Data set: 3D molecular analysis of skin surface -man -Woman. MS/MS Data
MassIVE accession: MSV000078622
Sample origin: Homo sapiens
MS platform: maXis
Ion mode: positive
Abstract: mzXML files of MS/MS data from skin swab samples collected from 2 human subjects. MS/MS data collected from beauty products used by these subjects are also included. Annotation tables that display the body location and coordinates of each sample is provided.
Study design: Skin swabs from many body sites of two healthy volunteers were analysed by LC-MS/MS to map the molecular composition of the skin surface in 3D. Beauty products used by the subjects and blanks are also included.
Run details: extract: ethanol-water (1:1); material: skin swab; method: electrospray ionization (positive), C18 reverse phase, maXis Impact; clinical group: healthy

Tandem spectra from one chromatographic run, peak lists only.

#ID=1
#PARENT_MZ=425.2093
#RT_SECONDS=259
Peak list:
112.011|386
125.095|333
160.168|316
173.117|369
177.112|386
180.105|369
189.161|430
191.146|412
196.086|491
200.932|369
223.088|342
231.054|351
235.031|377
237.046|386
249.145|386
251.106|448
265.104|281
267.169|307
269.010|290
272.803|562
295.191|386
307.184|290
323.218|351
335.221|333
339.135|386
387.243|351
389.216|298
390.202|316
390.304|474
391.252|333
407.251|298
407.291|290
408.199|342
423.199|465
423.231|1000
425.211|913

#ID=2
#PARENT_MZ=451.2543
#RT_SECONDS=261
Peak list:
102.889|207
123.040|220
127.115|194
162.838|185
173.101|224
187.114|177
221.119|228
227.125|172
229.188|181
237.126|172
243.895|211
249.145|155
251.163|177
274.107|224
277.150|220
295.184|164
316.189|177
316.327|185
316.695|203
323.142|160
329.102|164
331.159|160
335.148|190
351.204|177
385.217|207
391.114|194
391.213|190
407.873|211
413.269|185
414.204|164
431.231|224
434.258|190
435.272|263
448.213|160
449.168|198
449.245|1000

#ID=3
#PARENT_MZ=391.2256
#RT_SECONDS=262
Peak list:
107.080|246
111.081|223
117.943|326
125.101|223
147.076|320
149.018|240
171.091|251
181.089|217
189.109|251
193.054|211
195.101|291
203.139|309
207.132|263
215.084|211
217.145|234
231.117|211
245.141|257
262.130|303
263.169|217
274.021|251
294.275|268
308.685|263
317.177|246
331.195|234
337.195|240
337.235|229
341.231|223
345.206|268
355.204|291
357.224|234
373.182|240
373.221|1000
374.226|457
389.156|257
389.184|286
389.270|440

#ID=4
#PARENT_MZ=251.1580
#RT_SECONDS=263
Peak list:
115.004|673
120.141|200
121.059|1000
131.084|328
147.076|800
167.113|710
168.921|491
185.980|637
187.084|982
192.102|618
193.979|564
194.085|800
194.168|182
194.187|782
208.087|673
209.076|273
217.165|564
220.119|655
235.122|400
248.090|164
249.146|855

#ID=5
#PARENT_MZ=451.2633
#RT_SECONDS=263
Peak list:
112.981|285
123.048|312
125.088|306
147.898|306
148.885|306
183.216|292
184.015|354
185.123|312
192.046|361
207.078|306
215.026|250
237.113|257
250.154|299
251.155|250
252.087|285
265.155|236
292.159|389
317.198|236
325.102|306
335.195|271
344.264|292
351.223|299
353.225|271
367.167|319
377.238|264
392.193|250
393.224|292
405.252|278
407.230|236
415.931|278
432.405|299
434.223|243
449.161|312
449.213|264
449.249|1000
451.266|521

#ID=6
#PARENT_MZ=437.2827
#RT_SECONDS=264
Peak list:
93.069|185
105.067|285
165.094|258
175.029|199
183.060|344
185.218|152
210.081|219
212.143|232
220.131|159
221.086|225
225.102|199
231.129|152
263.201|291
287.065|132
287.173|179
290.125|139
302.187|305
319.155|258
323.217|192
334.140|265
338.249|205
342.206|252
359.322|132
368.212|199
373.086|291
375.821|192
383.188|205
389.227|212
394.985|152
399.217|305
401.192|272
415.197|311
421.266|172
422.227|298
435.239|742
435.263|1000

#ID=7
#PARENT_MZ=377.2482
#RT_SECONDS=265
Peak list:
133.097|285
149.106|151
171.786|224
177.091|145
205.043|207
206.068|262
207.032|224
216.093|341
217.147|229
219.152|224
222.108|324
226.038|145
238.061|190
239.067|240
246.069|246
261.876|240
264.139|291
265.146|224
295.157|151
303.150|251
305.115|285
316.129|262
319.912|212
336.129|184
337.097|285
339.241|184
341.132|218
343.102|224
357.126|162
359.245|1000
359.284|201
360.249|291
362.195|190
369.130|207
375.170|335
375.212|346

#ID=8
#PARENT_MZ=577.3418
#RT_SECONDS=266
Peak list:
137.057|217
139.042|275
148.077|233
163.036|217
167.079|339
184.087|307
209.125|238
218.142|281
237.147|222
241.949|228
251.137|228
261.110|233
323.078|217
325.141|291
337.107|217
337.186|206
338.118|402
340.121|270
359.178|217
365.172|243
384.092|238
405.328|249
421.221|238
427.119|206
431.300|217
474.210|212
482.162|243
511.280|217
511.812|212
519.350|212
521.729|212
528.305|212
543.343|254
548.780|312
575.655|233
577.337|1000

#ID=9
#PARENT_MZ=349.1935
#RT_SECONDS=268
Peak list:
96.091|179
109.064|254
135.021|142
182.124|231
185.102|75
207.101|261
233.167|381
257.191|299
293.218|313
296.098|134
298.679|90
327.076|134
331.170|157
332.171|246
333.220|231
333.314|97
347.139|261
347.176|1000

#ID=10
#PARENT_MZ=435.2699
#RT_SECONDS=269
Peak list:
107.082|185
148.928|210
152.088|185
154.100|280
161.133|170
173.969|170
199.206|265
211.133|185
222.096|250
223.139|185
231.120|205
233.118|170
235.174|205
244.118|315
251.146|195
268.083|290
291.149|245
295.184|230
307.169|195
318.131|245
321.159|185
335.191|200
349.152|250
377.234|170
378.232|220
381.238|175
382.272|245
401.215|225
415.241|170
417.190|235
419.217|170
432.724|195
433.222|500
433.253|190
433.264|290
435.265|1000

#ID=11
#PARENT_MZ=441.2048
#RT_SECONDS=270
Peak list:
111.045|59
136.089|68
137.059|73
147.042|83
169.118|69
191.106|66
201.146|71
203.053|62
213.106|71
220.154|78
227.008|73
235.119|62
237.100|80
245.145|76
249.156|68
267.155|71
279.157|114
287.172|59
295.105|71
301.105|52
308.726|90
339.112|62
379.165|55
380.196|55
385.125|66
385.231|54
409.288|66
418.182|55
423.113|55
423.220|76
428.077|78
431.002|61
438.267|69
439.189|80
439.221|69
441.207|1000

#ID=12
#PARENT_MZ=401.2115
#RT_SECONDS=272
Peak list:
97.102|186
111.081|266
143.080|271
171.096|282
175.036|113
193.124|328
197.110|226
213.115|260
218.069|305
225.111|181
227.123|237
245.127|260
261.026|169
261.154|237
268.879|169
270.242|260
283.193|226
293.166|136
296.162|192
319.104|136
320.108|175
323.056|181
367.246|243
379.902|203
381.187|215
383.205|215
384.207|220
385.251|249
392.130|282
393.112|378
396.334|186
399.150|226
399.196|198
399.268|186
399.296|226
401.209|1000

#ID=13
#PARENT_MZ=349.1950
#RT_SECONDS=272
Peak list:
98.960|125
105.030|108
116.938|87
156.949|122
171.041|111
171.093|49
177.088|167
187.950|97
191.035|104
211.943|139
221.755|17
241.194|108
242.055|52
243.146|142
246.100|149
252.125|128
260.884|128
291.159|128
292.948|184
293.177|108
293.208|132
296.070|73
300.180|115
311.130|111
313.096|49
316.992|104
321.823|153
331.148|132
331.412|122
333.212|97
347.153|118
347.185|125
349.199|1000

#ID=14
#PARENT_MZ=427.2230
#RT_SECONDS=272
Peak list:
107.082|391
117.095|506
124.011|621
127.075|425
150.971|425
156.952|471
158.908|379
165.124|506
175.132|839
204.149|460
211.089|1000
213.011|460
239.122|506
247.134|414
257.267|379
262.114|448
265.087|460
267.120|379
316.341|391
317.155|506
321.127|414
322.037|518
324.825|494
371.166|379
374.186|402
386.127|655
386.850|518
392.248|425
393.960|483
394.186|506
395.257|759
409.264|494
411.193|793
413.236|460
423.152|575
425.254|391

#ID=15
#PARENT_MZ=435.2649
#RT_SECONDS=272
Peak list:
115.909|116
127.077|141
133.106|172
163.059|129
170.123|191
183.063|110
192.074|129
213.121|116
219.099|166
221.065|125
227.134|219
249.097|113
251.134|144
252.128|129
261.109|154
262.109|144
267.057|119
301.070|160
317.354|125
319.150|163
322.209|125
329.256|119
335.217|141
377.226|125
388.257|132
397.091|166
403.391|176
405.897|119
415.237|132
417.210|119
417.253|125
419.237|141
433.215|176
433.253|213
433.303|129
435.267|1000

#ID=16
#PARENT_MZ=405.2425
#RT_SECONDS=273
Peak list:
105.077|233
107.080|216
112.990|168
153.101|194
160.982|194
185.083|224
189.087|237
199.091|185
217.143|1000
218.154|280
227.135|164
231.123|185
245.139|983
246.110|198
246.141|172
251.071|177
258.111|181
261.102|177
262.111|177
270.240|181
272.166|220
275.205|164
289.118|259
293.184|185
293.207|237
333.147|190
345.132|185
345.176|177
362.131|207
369.229|405
370.234|254
386.205|172
387.237|910
388.250|345
396.735|194
403.180|168

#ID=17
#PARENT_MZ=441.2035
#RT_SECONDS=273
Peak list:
127.079|524
127.126|603
137.055|159
200.151|714
227.122|476
245.115|619
249.053|762
250.182|524
258.108|857
261.111|810
261.190|270
264.077|476
279.168|714
300.080|714
301.081|365
306.144|397
310.113|397
323.146|540
371.182|397
379.158|714
383.149|746
385.236|555
386.147|571
387.289|524
393.191|635
405.220|794
423.258|476
424.085|460
425.229|333
435.278|746
439.152|365
439.212|524
439.276|1000
439.353|302

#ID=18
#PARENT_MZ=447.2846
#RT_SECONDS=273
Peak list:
119.115|742
123.077|576
156.038|560
163.075|560
172.128|818
174.035|591
203.158|803
206.076|742
230.993|485
245.146|515
247.038|803
258.095|637
261.111|1000
279.065|545
293.177|485
334.201|606
337.089|515
347.113|545
348.000|758
349.191|637
350.206|818
351.200|682
355.038|500
355.233|545
356.201|788
387.301|560
391.228|651
392.158|591
403.307|773
413.261|500
430.190|500
431.214|682
445.190|637
445.208|803
445.222|545
445.241|500

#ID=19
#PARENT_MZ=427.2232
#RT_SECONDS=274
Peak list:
107.030|720
107.094|647
123.079|515
133.065|515
137.967|838
174.019|823
174.105|515
175.039|956
179.027|529
183.098|515
191.063|471
199.108|618
203.084|559
235.168|765
253.062|559
261.116|677
267.103|573
290.704|809
301.098|573
303.108|677
312.223|603
313.198|588
350.205|603
355.886|588
367.192|662
371.163|515
377.981|588
379.910|573
387.101|603
391.244|485
407.242|573
413.018|588
414.994|897
424.315|780
425.197|1000
425.225|912

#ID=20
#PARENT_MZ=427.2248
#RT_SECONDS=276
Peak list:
106.071|45
123.084|81
132.104|82
147.040|58
151.076|68
151.115|55
151.144|50
179.099|47
192.043|89
197.015|44
197.127|64
209.035|46
235.095|47
253.014|39
257.108|37
275.119|45
279.108|53
287.159|37
289.161|41
299.147|45
299.674|45
311.218|54
313.202|50
359.918|40
366.084|46
383.328|51
391.244|51
398.128|49
409.222|41
410.102|55
417.215|46
421.494|51
422.418|41
424.466|44
425.256|92
427.229|1000

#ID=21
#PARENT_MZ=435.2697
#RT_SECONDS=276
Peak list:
114.012|196
117.975|257
147.083|183
150.089|217
178.056|156
187.146|196
208.067|213
212.076|174
219.069|196
244.093|174
267.175|239
291.193|204
293.128|191
293.183|161
310.173|200
314.210|170
315.163|170
319.140|161
342.095|183
345.224|187
352.178|187
354.258|222
376.689|213
377.219|165
382.167|187
391.295|235
395.127|170
403.267|161
409.309|178
413.297|217
415.245|170
417.227|161
417.268|183
419.287|161
433.253|361
435.265|1000

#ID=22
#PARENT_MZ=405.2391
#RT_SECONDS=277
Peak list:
94.074|241
95.089|147
95.976|253
111.010|192
119.048|220
121.063|110
125.094|176
135.083|188
153.091|151
180.810|310
193.002|229
205.246|122
215.148|171
217.142|249
218.148|163
227.131|363
245.140|196
246.141|171
247.166|188
259.142|131
270.235|127
285.162|147
291.105|147
305.090|171
369.235|323
370.147|180
370.243|331
371.247|143
373.028|127
385.253|127
387.236|1000
388.234|723
388.296|155
395.706|200
399.089|110
403.220|163

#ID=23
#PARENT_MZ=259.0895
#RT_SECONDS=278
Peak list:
80.116|458
95.876|554
105.067|482
108.887|506
123.926|325
138.089|458
174.965|422
187.168|494
193.890|265
205.083|554
205.160|663
206.199|325
214.043|494
214.886|530
220.220|313
229.106|542
257.118|301
257.300|361
259.089|1000

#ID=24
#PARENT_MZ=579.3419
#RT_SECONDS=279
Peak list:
144.835|177
220.131|155
263.120|192
276.163|148
287.095|170
287.155|151
288.259|181
293.200|155
295.196|177
304.180|177
337.105|188
338.223|177
339.204|170
357.186|177
365.191|188
372.199|192
373.167|144
381.218|218
384.248|148
419.258|192
440.258|166
465.264|148
471.211|148
494.769|184
498.361|144
499.201|155
514.625|177
523.327|155
525.636|203
536.189|207
558.365|151
559.193|184
561.177|166
572.845|173
577.331|295
579.343|1000

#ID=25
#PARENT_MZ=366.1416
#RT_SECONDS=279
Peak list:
85.031|782
107.082|927
154.063|800
155.105|782
167.069|927
168.063|891
197.118|582
205.117|527
225.165|600
239.208|909
243.102|764
261.161|382
273.760|1000
276.070|654
280.693|873
307.221|491
308.307|545
312.016|800
321.156|545
331.057|327
332.725|254
335.075|709
336.172|764
337.107|418
347.194|891
349.187|636
350.004|709
364.175|400
364.251|981

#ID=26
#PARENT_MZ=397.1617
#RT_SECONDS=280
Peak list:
109.064|622
156.095|451
163.069|378
163.115|366
164.042|427
167.097|536
175.042|451
201.160|414
205.055|793
207.135|500
219.001|451
231.084|427
231.138|354
234.122|536
244.296|414
245.112|463
267.123|695
278.975|366
279.208|390
281.240|402
293.170|402
298.228|402
317.067|634
334.117|536
338.054|768
343.186|512
355.953|354
359.209|390
360.137|524
361.249|414
377.233|475
377.288|488
380.236|414
387.669|634
395.200|1000
395.284|976

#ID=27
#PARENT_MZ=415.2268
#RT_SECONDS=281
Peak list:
80.050|138
97.102|170
101.060|138
107.092|156
125.079|138
125.099|249
153.084|163
171.097|152
188.144|142
191.074|128
209.150|145
227.126|277
228.122|142
237.135|145
253.144|138
261.126|170
261.167|135
263.120|128
285.085|152
302.886|149
303.153|118
307.148|214
311.155|135
324.661|135
326.172|156
329.173|145
333.118|145
349.140|125
375.230|131
377.253|125
381.250|138
397.220|284
399.216|138
413.209|163
413.244|135
415.232|1000

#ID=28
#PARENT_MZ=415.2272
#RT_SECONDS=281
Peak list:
91.055|71
105.071|111
117.056|90
125.103|61
133.035|80
135.076|88
171.108|71
175.118|84
181.044|90
185.096|96
191.068|69
210.121|61
215.174|75
227.131|103
228.098|65
228.134|71
240.981|80
288.127|52
299.126|48
305.177|73
328.001|111
349.203|59
363.761|57
368.147|48
370.070|79
385.188|71
395.233|63
396.255|50
397.221|147
397.278|54
398.187|69
398.215|57
401.745|63
409.860|61
413.195|73
415.230|1000

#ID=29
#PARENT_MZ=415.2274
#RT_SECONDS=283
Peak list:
107.084|167
111.096|137
125.096|147
135.076|144
151.044|150
155.075|137
167.074|111
171.100|124
181.075|183
191.075|134
205.043|127
225.114|147
227.118|186
228.128|160
231.123|137
243.161|137
263.152|154
273.072|118
293.227|173
301.115|101
329.238|121
335.198|101
339.134|144
358.141|144
361.241|121
375.053|137
375.731|118
379.154|134
387.128|121
397.227|190
399.240|124
412.132|105
413.152|209
413.198|235
413.205|121
415.231|1000

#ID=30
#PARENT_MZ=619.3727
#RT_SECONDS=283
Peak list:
126.060|588
173.095|471
189.013|612
203.104|518
208.190|482
261.103|518
265.135|459
293.139|459
305.131|471
323.152|541
325.159|459
335.209|435
343.112|447
349.147|471
349.240|518
361.108|506
401.019|459
423.199|471
489.254|482
499.200|600
519.281|541
533.303|471
555.161|553
561.282|494
593.195|412
599.324|482
600.318|565
602.339|435
610.745|600
616.306|459
617.241|482
617.334|1000
617.351|694
617.365|906
619.381|976

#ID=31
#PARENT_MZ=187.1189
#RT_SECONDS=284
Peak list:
116.944|224
124.994|211
125.059|243
185.134|191
187.121|1000

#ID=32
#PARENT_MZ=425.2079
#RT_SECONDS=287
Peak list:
119.085|125
154.134|116
195.994|205
203.053|170
205.046|174
205.074|286
206.065|165
206.256|107
221.118|196
234.070|201
250.922|134
251.200|237
267.083|116
281.139|188
329.151|192
335.169|134
357.061|228
357.103|125
360.194|170
366.202|179
371.181|121
380.255|170
382.961|179
384.208|170
388.202|130
393.210|196
394.031|228
405.228|125
410.231|116
411.227|192
417.145|130
422.189|147
423.227|447
423.269|277
423.339|112
425.214|1000

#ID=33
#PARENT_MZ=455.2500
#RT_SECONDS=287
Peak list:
82.921|572
105.069|558
111.081|662
123.077|532
137.131|649
161.126|520
162.064|532
187.018|636
189.092|493
224.019|662
231.114|416
246.209|507
261.167|416
267.171|442
284.081|493
293.227|428
309.213|493
310.123|558
325.066|493
340.136|480
343.182|416
377.257|468
382.794|493
384.279|480
393.242|428
423.654|649
426.227|507
433.257|507
435.257|480
437.294|455
440.191|428
440.254|688
444.738|532
452.261|1000
453.245|662
453.303|623

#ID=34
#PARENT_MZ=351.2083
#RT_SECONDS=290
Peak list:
107.082|67
135.054|86
161.827|68
167.110|167
179.104|133
181.084|51
189.005|63
189.085|57
207.063|46
207.141|72
211.072|87
236.011|65
239.128|70
241.124|38
243.028|67
245.108|49
268.135|84
271.985|72
272.222|51
275.169|76
284.128|84
287.193|59
291.170|95
292.128|53
293.211|65
305.167|87
307.155|53
311.816|67
322.659|99
327.036|61
333.129|63
333.249|99
337.203|46
345.668|99
349.206|112
351.213|1000

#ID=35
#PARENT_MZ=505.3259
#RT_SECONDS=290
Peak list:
137.094|488
149.060|563
163.118|488
183.101|600
211.141|638
219.102|450
232.138|450
233.070|500
245.136|687
248.090|500
249.091|537
264.032|450
264.187|488
266.089|462
267.103|587
279.118|550
298.081|475
321.192|512
331.210|525
343.153|500
349.226|537
363.181|450
373.179|600
395.737|462
410.067|575
411.220|550
415.221|512
418.187|612
436.928|525
450.203|587
455.200|450
484.258|537
502.271|500
503.201|462
503.234|488
503.298|1000

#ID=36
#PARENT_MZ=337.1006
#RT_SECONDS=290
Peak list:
88.921|72
97.100|189
99.963|233
109.070|239
123.042|289
127.108|206
129.093|139
131.002|244
135.084|211
148.125|206
171.119|144
190.129|317
197.219|89
199.976|222
233.258|161
234.037|106
238.123|267
241.130|94
259.171|217
261.142|239
262.295|261
273.053|289
273.086|156
283.109|122
287.233|117
298.084|244
319.222|256
322.102|250
334.667|256
335.192|428
337.102|1000

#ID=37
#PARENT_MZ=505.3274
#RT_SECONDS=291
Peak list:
87.119|260
89.094|299
97.069|299
125.097|325
126.092|292
133.067|286
139.082|299
175.073|286
198.101|286
210.070|286
241.108|390
247.101|331
261.139|318
263.172|318
275.165|344
280.103|422
284.088|273
285.357|286
311.138|286
332.668|364
333.209|305
338.121|273
363.128|383
363.162|279
378.194|429
387.215|416
427.478|273
442.203|305
447.517|286
468.231|338
484.372|286
485.327|364
495.367|273
495.819|299
503.260|1000
503.301|656

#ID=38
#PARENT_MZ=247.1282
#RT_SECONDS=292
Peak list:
109.853|91
123.077|140
135.052|353
135.950|125
147.079|134
171.164|28
187.125|105
191.895|100
201.019|83
202.997|111
208.142|57
229.221|108
241.108|60
245.088|108
245.107|91
245.147|100
247.129|1000

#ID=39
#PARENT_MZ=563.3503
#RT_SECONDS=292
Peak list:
153.037|277
203.099|228
226.101|212
227.093|223
261.107|245
267.120|245
307.152|250
320.137|239
323.188|228
335.179|299
336.220|255
337.101|799
337.155|228
338.101|255
339.132|277
347.224|310
351.204|261
353.184|429
365.128|261
366.302|212
372.118|250
376.072|255
380.469|261
397.209|228
442.186|315
446.280|223
447.276|277
456.990|364
467.323|217
506.410|293
523.181|250
534.192|223
547.247|239
561.287|402
561.334|647
563.349|1000

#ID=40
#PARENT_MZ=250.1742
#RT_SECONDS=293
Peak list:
84.915|538
104.086|923
120.036|615
123.042|634
147.115|942
180.974|481
187.986|750
193.190|692
203.922|827
209.053|211
228.110|1000
248.140|866
